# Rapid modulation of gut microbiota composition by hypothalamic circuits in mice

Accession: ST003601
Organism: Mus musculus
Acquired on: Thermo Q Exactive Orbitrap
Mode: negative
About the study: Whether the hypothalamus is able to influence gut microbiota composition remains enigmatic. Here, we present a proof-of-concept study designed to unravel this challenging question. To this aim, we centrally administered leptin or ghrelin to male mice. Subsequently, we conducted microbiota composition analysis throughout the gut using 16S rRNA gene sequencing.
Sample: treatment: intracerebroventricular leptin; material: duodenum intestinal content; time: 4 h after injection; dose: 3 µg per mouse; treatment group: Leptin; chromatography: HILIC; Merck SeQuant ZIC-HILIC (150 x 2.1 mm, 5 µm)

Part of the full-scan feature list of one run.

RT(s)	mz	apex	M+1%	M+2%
345	531.2991	1.3e5	-	-
348	68.9958	8.3e5	-	-
348	500.2682	5.8e5	21	-
348	152.9874	4.8e5	-	-
348	473.1452	4.5e5	32	-
348	80.9655	4.1e5	-	-
348	182.9816	3.7e5	-	-
348	408.0907	2.4e5	-	-
348	704.2984	1.1e5	-	-
348	188.0362	7.2e4	-	-
351	189.0048	3.4e5	-	-
351	182.9980	2.8e5	-	-
351	128.0705	1.6e5	-	-
351	249.0551	1.2e5	-	-
351	144.0465	3.3e4	-	-
351	196.0551	2.2e4	-	-
355	286.0025	7.2e5	-	-
355	182.9829	3.3e5	-	-
355	336.1121	6.4e4	-	-
358	183.0051	1.1e5	-	-
358	232.9765	8.1e4	-	-
358	213.0179	5.9e4	-	-
358	136.0163	4.1e4	-	-
358	438.9657	3.7e4	-	-
358	243.0623	3.1e4	-	-
358	325.2390	2.1e4	-	-
361	68.9958	8.2e5	-	-
361	162.8402	3.6e5	-	-
361	160.8430	3.5e5	-	-
361	169.0516	2.2e5	-	-
361	508.2218	1.9e5	-	-
361	83.0255	1.9e5	-	-
361	96.0099	1.5e5	-	-
361	164.8371	1.3e5	-	-
361	71.0139	1.2e5	-	-
361	187.8617	1.1e5	-	-
361	530.2785	9.2e4	-	-
361	182.0467	9.1e4	-	-
361	155.8753	7.9e4	-	-
361	240.0363	7.8e4	-	-
